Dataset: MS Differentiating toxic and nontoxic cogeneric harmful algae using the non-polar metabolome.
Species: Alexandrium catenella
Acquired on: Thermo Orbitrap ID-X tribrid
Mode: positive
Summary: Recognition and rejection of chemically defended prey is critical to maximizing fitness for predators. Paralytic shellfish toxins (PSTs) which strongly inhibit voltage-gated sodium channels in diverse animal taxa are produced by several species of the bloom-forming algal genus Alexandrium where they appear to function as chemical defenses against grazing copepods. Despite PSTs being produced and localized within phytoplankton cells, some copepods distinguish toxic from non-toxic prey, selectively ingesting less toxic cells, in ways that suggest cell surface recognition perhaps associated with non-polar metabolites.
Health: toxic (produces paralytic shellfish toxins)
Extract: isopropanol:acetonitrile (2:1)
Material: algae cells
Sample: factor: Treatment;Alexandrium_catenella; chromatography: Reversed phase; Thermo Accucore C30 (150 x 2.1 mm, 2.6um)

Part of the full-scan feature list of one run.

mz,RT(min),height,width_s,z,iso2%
1806.478,8.31,1.8e6,6,1,80
1833.497,8.32,2.7e6,8,1,-
1736.518,8.32,2.0e6,2,1,-
978.848,8.32,3.6e6,7,-,-
953.836,8.32,1.7e6,3,-,-
1116.917,8.32,1.3e6,3,-,-
1004.863,8.32,1.0e6,9,-,-
1051.852,8.32,8.3e5,9,-,-
936.802,8.32,8.1e5,7,-,-
1781.466,8.32,7.1e5,3,1,-
941.836,8.33,7.3e5,2,-,-
1879.569,8.34,3.5e6,8,-,-
1152.895,8.34,1.5e6,8,1,52
891.821,8.34,9.6e5,3,-,-
938.817,8.34,8.4e5,4,-,-
928.833,8.34,7.4e5,3,-,-
1868.504,8.35,3.2e6,3,-,-
1858.509,8.35,7.3e5,4,1,-
1939.581,8.35,6.1e5,2,1,-
979.772,8.36,4.8e6,4,1,26
478.389,8.36,4.8e6,6,1,-
1002.848,8.36,2.5e6,3,1,-
371.316,8.36,1.4e6,9,-,-
1905.584,8.36,1.2e6,4,1,93
1932.604,8.36,1.2e6,2,1,-
1897.515,8.36,9.7e5,4,1,79
886.786,8.36,9.4e5,6,-,-
835.759,8.36,7.8e5,6,-,-
1884.524,8.36,6.0e5,2,1,-
338.342,8.36,4.9e5,3,-,-
953.757,8.37,3.5e6,5,1,23
1931.599,8.37,6.1e5,3,-,-
918.755,8.37,5.8e5,3,1,-
1896.516,8.37,4.9e5,2,-,-
894.755,8.38,4.2e6,3,1,-
868.739,8.38,2.7e6,2,1,-
794.724,8.38,2.4e6,4,1,-
968.771,8.38,1.7e6,3,1,-
886.692,8.38,1.3e6,3,1,-
800.604,8.38,1.3e6,3,-,-
392.288,8.38,1.1e6,8,-,-
814.619,8.38,1.0e6,2,-,-
940.739,8.38,9.4e5,3,-,-
994.786,8.38,8.8e5,2,-,-
844.739,8.38,8.0e5,3,1,-
942.755,8.38,6.0e5,2,-,-
840.708,8.38,5.9e5,3,-,-
750.559,8.38,5.4e5,5,-,-
841.711,8.38,5.4e5,2,1,-
1068.896,8.38,5.0e5,4,-,-
1883.587,8.39,8.0e5,5,-,-
887.790,8.39,7.2e5,3,-,-
458.420,8.39,5.6e5,6,-,-
1858.584,8.39,4.9e5,2,-,-
860.770,8.40,2.7e6,4,1,19
492.405,8.40,1.7e6,6,1,-
903.742,8.40,1.3e6,3,1,-
1114.901,8.40,1.1e6,12,1,-
1034.911,8.40,1.0e6,3,1,-
878.729,8.40,8.6e5,2,-,-
955.773,8.40,8.4e5,3,1,-
958.871,8.40,6.1e5,2,-,-
972.802,8.40,5.1e5,3,1,-
968.864,8.41,2.7e6,3,1,27
1026.848,8.41,1.8e6,3,1,22
1020.895,8.41,1.3e6,3,1,33
1126.880,8.41,1.1e6,3,1,-
1831.566,8.41,1.0e6,3,1,86
1805.551,8.41,9.3e5,2,1,73
982.880,8.42,1.8e6,3,1,-
1780.541,8.42,1.3e6,3,1,66
1754.526,8.42,9.1e5,3,-,-
1760.492,8.42,8.4e5,2,-,-
875.781,8.43,4.8e6,4,1,-
1755.537,8.43,4.8e6,3,1,67
1684.462,8.43,4.2e6,3,1,81
1729.521,8.43,3.9e6,3,1,59
904.833,8.43,3.6e6,4,1,-
1703.507,8.43,3.2e6,3,1,-
1677.491,8.43,1.9e6,3,1,-
889.797,8.43,1.6e6,5,1,-
880.797,8.43,6.1e5,3,-,-
869.700,8.43,6.0e5,2,-,-
890.818,8.44,1.2e6,6,1,-
1652.480,8.44,8.8e5,2,-,-
1809.537,8.44,6.0e5,3,-,-
1811.535,8.45,1.3e6,2,1,43
856.734,8.45,6.0e5,3,-,-
841.782,8.45,5.0e5,3,-,-
864.785,8.46,7.4e5,8,-,-
855.844,8.46,5.7e5,5,-,-
577.519,8.47,3.2e6,6,-,-
603.535,8.47,2.6e6,5,1,-
578.523,8.47,2.5e6,5,-,-
880.830,8.47,8.6e5,4,-,-
831.743,8.47,7.7e5,7,-,-
173.448,8.48,2.8e6,6,-,-
854.759,8.48,1.8e6,6,1,-
1949.520,8.48,1.1e6,4,-,-
1850.535,8.48,8.0e5,6,-,-
816.086,8.48,6.4e5,6,-,-
1024.833,8.49,1.8e6,6,1,-
1635.442,8.49,1.4e6,5,-,-
1942.522,8.50,2.3e6,3,1,-
829.717,8.50,1.7e6,7,-,-
864.801,8.50,1.5e6,5,-,-
1576.449,8.50,1.1e6,4,-,-
1659.510,8.50,7.2e5,4,-,-
1658.447,8.51,5.1e6,8,-,-
878.817,8.51,3.1e6,7,1,-
863.781,8.51,1.7e6,6,-,-
1607.419,8.51,8.7e5,4,-,-
880.833,8.52,2.2e6,3,1,27
852.793,8.52,1.3e6,3,-,-
802.698,8.52,8.3e5,3,-,-
1140.917,8.53,2.7e6,4,1,-
908.807,8.53,2.6e6,4,1,-
895.843,8.53,2.0e6,5,-,-
1661.457,8.53,1.6e6,8,-,-
1115.904,8.53,8.6e5,4,-,-
866.817,8.54,5.2e6,5,1,24
1000.833,8.54,1.7e6,4,-,-
575.504,8.54,9.4e5,3,-,-
865.805,8.54,9.2e5,4,-,-
1281.961,8.54,9.1e5,4,-,-
1606.416,8.54,9.0e5,4,-,-
1213.032,8.54,7.4e5,4,1,-
1002.839,8.54,5.9e5,5,-,-
970.879,8.54,1.5e6,3,-,-
801.695,8.54,1.2e6,5,-,-
883.795,8.54,1.1e6,3,-,-
1687.472,8.54,7.3e5,4,-,-
1703.505,8.54,7.0e5,4,-,-
834.754,8.54,5.7e5,5,-,-
1731.536,8.55,4.1e6,4,1,67
1076.864,8.55,1.4e6,4,1,-
1756.541,8.55,1.4e6,5,1,47
1710.477,8.55,1.3e6,4,1,96
886.786,8.55,1.2e6,4,1,-
922.786,8.56,5.0e6,5,1,-
894.755,8.56,1.8e6,4,1,-
968.864,8.56,1.7e6,4,1,-
982.880,8.56,1.3e6,4,1,-
1730.526,8.56,1.3e6,4,-,-
930.849,8.56,1.2e6,4,-,-
868.739,8.56,1.2e6,3,-,-
794.724,8.56,9.6e5,2,-,-
1736.492,8.56,8.1e5,3,1,-
1755.538,8.56,7.3e5,3,-,-
1228.030,8.56,5.3e5,4,-,-
1027.852,8.56,5.1e5,3,-,-
902.817,8.57,3.0e6,9,1,20
1213.011,8.57,8.3e5,4,1,25
860.770,8.57,8.1e5,8,1,-
1092.916,8.57,7.4e5,6,1,-
903.741,8.58,8.5e5,3,1,-
728.659,8.58,7.4e5,4,1,-
479.392,8.59,1.8e6,17,1,-
1147.888,8.59,1.2e6,5,1,47
1116.917,8.60,1.5e6,8,1,-
1159.866,8.61,4.5e6,3,1,38
1133.851,8.61,2.5e6,4,1,38
1182.942,8.61,1.4e6,4,1,41
1181.922,8.61,6.8e5,3,1,-
926.818,8.61,6.6e5,2,1,-
1210.974,8.61,5.2e5,2,1,-
1224.990,8.62,5.1e6,4,1,46
1239.005,8.62,4.2e6,3,1,49
1198.974,8.62,3.4e6,4,1,34
1212.989,8.62,2.7e6,4,1,39
1985.648,8.62,9.9e5,4,1,81
888.800,8.62,5.4e5,7,1,-
1959.632,8.62,5.1e5,4,1,100
976.833,8.63,4.4e6,5,1,12
862.786,8.63,4.3e6,6,1,23
984.895,8.64,1.3e6,4,1,-
905.757,8.64,9.0e5,4,1,-
970.880,8.65,1.6e6,5,1,33
980.900,8.65,1.0e6,4,1,-
931.852,8.65,9.6e5,6,-,-
910.823,8.66,3.9e6,4,1,28
978.849,8.66,3.0e6,6,1,-
1023.905,8.66,8.2e5,6,-,-
1761.497,8.66,8.1e5,4,1,-
961.889,8.66,5.9e5,9,-,-
1079.898,8.66,4.9e5,2,-,-
954.884,8.66,4.8e5,4,1,-
1807.569,8.66,2.0e6,3,1,74
1883.600,8.66,1.1e6,6,1,104
173.448,8.66,9.3e5,4,-,-
1786.509,8.66,8.8e5,5,1,87
993.867,8.66,5.8e5,6,-,-
940.739,8.66,5.3e5,6,1,-
1857.585,8.67,5.1e6,3,1,80
955.772,8.67,4.8e6,6,1,29
1781.554,8.67,4.1e6,4,1,85
1755.538,8.67,2.2e6,4,1,76
884.807,8.67,2.1e6,4,1,21
954.829,8.67,9.6e5,4,1,-
836.770,8.68,3.7e6,5,1,17
974.817,8.68,1.9e6,5,1,-
1006.880,8.68,1.0e6,6,1,-
1862.540,8.68,1.0e6,4,1,93
998.748,8.68,6.3e5,6,-,-
997.745,8.68,4.7e5,7,-,-
980.864,8.69,2.4e6,4,1,19
894.755,8.69,1.6e6,7,-,-
1836.525,8.69,1.4e6,4,1,100
896.771,8.69,1.3e6,4,1,-
966.848,8.69,1.0e6,5,1,-
1066.901,8.69,9.0e5,9,1,-
945.731,8.69,8.3e5,6,-,-
992.864,8.69,7.3e5,6,-,-
886.692,8.69,6.6e5,11,-,-
969.773,8.69,6.4e5,12,-,-
579.535,8.69,5.9e5,4,-,-
810.755,8.69,5.9e5,5,1,-
938.818,8.69,5.7e5,4,1,-
965.828,8.69,5.3e5,3,-,-
795.727,8.69,5.1e5,7,-,-
953.837,8.70,2.5e6,5,1,-
1119.936,8.70,7.8e5,10,-,-
1959.574,8.70,6.9e5,4,1,62
869.743,8.70,5.9e5,10,-,-
898.786,8.71,4.2e6,5,1,-
279.159,8.71,5.8e5,20,-,-
754.729,8.72,1.0e6,4,1,-
1935.632,8.72,9.2e5,3,1,104
458.420,8.72,7.7e5,8,-,-
1957.575,8.72,5.7e5,4,1,-
946.734,8.72,5.4e5,6,-,-
1909.617,8.73,2.3e6,3,1,90
1112.958,8.73,1.0e6,5,1,31
1118.932,8.73,7.9e5,9,-,-
1031.871,8.73,7.0e5,4,-,-
1034.854,8.73,6.2e5,3,1,-
1914.572,8.73,5.7e5,3,1,81
864.799,8.73,5.1e5,4,-,-
1098.943,8.74,1.1e6,6,1,38
1058.911,8.74,8.8e5,4,1,-
808.776,8.74,5.0e5,5,1,-
856.776,8.74,4.9e5,5,-,-
1987.663,8.75,1.5e6,4,1,-
1033.819,8.75,9.3e5,4,1,25
1023.778,8.75,8.2e5,5,1,26
1075.791,8.75,5.9e5,4,1,-
1044.895,8.75,4.8e5,5,1,-
1992.619,8.75,4.7e5,2,1,106
1961.648,8.76,1.1e6,4,1,102
1046.911,8.77,4.5e6,4,1,33
391.284,8.77,4.1e6,20,-,-
1060.927,8.77,3.2e6,4,1,30
1145.951,8.77,1.0e6,11,-,-
981.788,8.77,4.2e6,4,1,21
1026.848,8.77,1.1e6,4,1,-
1068.917,8.77,9.3e5,8,1,-
464.373,8.77,5.7e5,8,-,-
492.405,8.78,2.3e6,8,1,-
1194.964,8.78,1.6e6,7,1,-
1120.948,8.78,1.5e6,4,1,23
1173.904,8.78,6.4e5,4,1,36
1168.948,8.79,2.6e6,12,1,-
1411.203,8.79,1.6e6,2,1,51
392.288,8.79,1.1e6,20,-,-
413.266,8.79,8.1e5,4,-,-
369.352,8.79,7.8e5,3,-,-
1417.162,8.79,4.6e5,2,-,-
1197.982,8.80,6.1e5,5,-,-
952.833,8.81,3.7e6,3,1,20
1000.833,8.81,1.4e6,3,1,-
894.755,8.81,1.1e6,3,-,-
1095.936,8.81,6.8e5,8,1,-
907.773,8.82,2.1e6,3,1,25
900.802,8.82,1.5e6,4,1,-
1573.387,8.82,1.2e6,3,1,-
897.731,8.82,6.9e5,4,-,-
958.880,8.82,6.1e5,4,-,-
1862.620,8.82,5.8e5,2,1,-
986.911,8.83,3.7e6,3,1,19
1267.079,8.83,9.5e5,4,1,-
949.745,8.83,7.8e5,2,1,-
1786.588,8.83,6.9e5,3,1,-
1740.525,8.84,4.6e6,4,1,77
932.864,8.84,4.5e6,4,1,-
1766.540,8.84,1.2e6,3,1,-
930.848,8.85,1.1e6,4,1,-
929.828,8.85,1.1e6,8,-,-
898.734,8.85,4.8e5,4,-,-
908.807,8.86,3.7e6,5,1,-
917.828,8.86,2.0e6,4,1,-
884.230,8.86,7.3e5,3,-,-
861.777,8.86,6.9e5,4,-,-
603.535,8.87,2.8e6,4,1,-
1767.575,8.88,7.2e5,3,-,-
869.466,8.88,6.0e5,6,-,-
551.503,8.88,4.2e6,6,1,-
1850.536,8.88,6.6e5,8,-,-
1714.509,8.89,5.0e6,8,-,-
882.791,8.89,3.2e6,6,1,32
1742.562,8.89,1.6e6,4,-,-
605.550,8.89,9.8e5,6,-,-
1741.558,8.89,8.8e5,4,-,-
833.759,8.89,6.7e5,3,-,-
173.449,8.91,2.5e6,7,-,-
891.812,8.91,1.5e6,6,1,-
1146.964,8.91,7.3e5,15,-,-
1688.494,8.92,3.8e6,6,1,81
880.824,8.92,7.1e5,4,-,-
865.804,8.92,6.3e5,2,-,-
1715.512,8.93,5.1e6,8,1,30
1242.066,8.93,1.9e6,3,-,-
892.833,8.93,1.3e6,8,1,-
1241.063,8.93,1.1e6,6,-,-
1498.359,8.93,9.9e5,2,-,-
954.848,8.93,9.3e5,3,1,-
549.488,8.93,6.6e5,4,-,-
894.848,8.94,4.4e6,3,1,24
906.849,8.94,3.2e6,4,1,-
908.864,8.94,2.9e6,4,1,-
936.838,8.94,1.8e6,3,1,25
1662.478,8.94,9.5e5,3,1,-
1196.979,8.95,2.8e6,16,-,-
1026.849,8.95,1.8e6,4,1,-
864.802,8.95,7.4e5,4,-,-
1068.917,8.95,6.4e5,11,-,-
1120.948,8.97,1.5e6,8,1,-
978.864,8.97,7.1e5,3,1,-
1003.852,8.97,6.9e5,5,-,-
954.849,8.97,5.1e5,3,-,-
829.726,8.98,1.0e6,4,1,-
1170.963,8.99,2.5e6,7,1,35
1175.919,8.99,6.7e5,4,1,33
931.772,8.99,5.3e5,4,1,-
742.650,8.99,4.8e5,4,1,-
1020.917,9.00,5.0e5,6,1,-
922.786,9.02,3.4e6,3,1,-
848.771,9.02,3.0e6,3,1,-
822.755,9.02,2.7e6,3,1,-
894.755,9.02,2.6e6,2,1,-
868.739,9.02,1.6e6,2,1,-
896.770,9.02,1.4e6,3,1,19
968.770,9.02,1.1e6,3,1,16
886.692,9.02,9.3e5,3,1,-
794.724,9.02,9.3e5,3,1,-
948.802,9.02,9.3e5,2,1,-
1241.021,9.02,7.6e5,4,1,45
940.739,9.02,7.5e5,3,1,-
914.723,9.02,5.6e5,4,1,-
800.604,9.02,5.5e5,4,1,-
1161.882,9.03,2.6e6,4,1,36
1227.005,9.03,1.1e6,4,1,38
1197.982,9.04,2.1e6,15,-,-
1201.934,9.04,5.8e5,14,1,36
1147.967,9.04,4.8e5,13,-,-
1099.887,9.06,1.6e6,8,1,26
1165.010,9.06,9.0e5,8,1,-
1179.026,9.06,7.0e5,8,1,36
928.833,9.08,3.9e6,5,1,16
983.804,9.08,3.8e6,5,1,30
848.770,9.08,2.0e6,2,1,-
822.755,9.08,1.7e6,2,1,15
1006.880,9.08,7.9e5,4,1,24
912.838,9.08,5.7e5,5,-,-
948.802,9.08,4.9e5,2,1,-
1048.927,9.09,3.2e6,4,1,28
922.786,9.09,2.2e6,3,1,15
864.802,9.09,2.1e6,4,1,18
894.755,9.09,1.4e6,2,1,-
868.739,9.09,8.8e5,3,1,-
1198.986,9.09,8.4e5,15,-,-
1028.864,9.09,7.6e5,4,1,22
968.770,9.09,7.4e5,4,-,-
886.692,9.09,7.1e5,3,1,-
794.724,9.09,6.1e5,3,1,-
994.880,9.09,5.4e5,6,1,-
1062.942,9.10,2.3e6,5,1,32
972.896,9.11,1.5e6,5,1,23
986.911,9.11,1.2e6,5,1,27
907.773,9.11,1.1e6,7,1,21
973.762,9.11,7.2e5,4,1,13
1887.632,9.11,7.0e5,4,1,104
1913.647,9.11,6.4e5,3,1,105
913.841,9.11,5.6e5,4,1,-
1036.927,9.11,5.1e6,5,1,28
1072.948,9.11,1.2e6,6,1,-
1020.917,9.11,1.0e6,4,1,-
981.869,9.11,6.1e5,4,1,-
892.869,9.11,5.2e5,4,1,-
808.776,9.12,4.2e6,4,1,17
878.854,9.12,7.7e5,4,1,18
813.731,9.12,6.7e5,5,1,19
1008.895,9.12,4.7e5,4,-,-
1222.995,9.13,1.4e6,12,1,-
894.755,9.13,7.9e5,2,-,-
1046.932,9.14,6.5e5,8,-,-
782.760,9.15,3.7e6,4,1,17
862.823,9.15,3.4e6,4,1,20
926.818,9.15,1.3e6,4,1,20
852.838,9.15,8.3e5,4,1,18
932.901,9.15,8.2e5,4,1,21
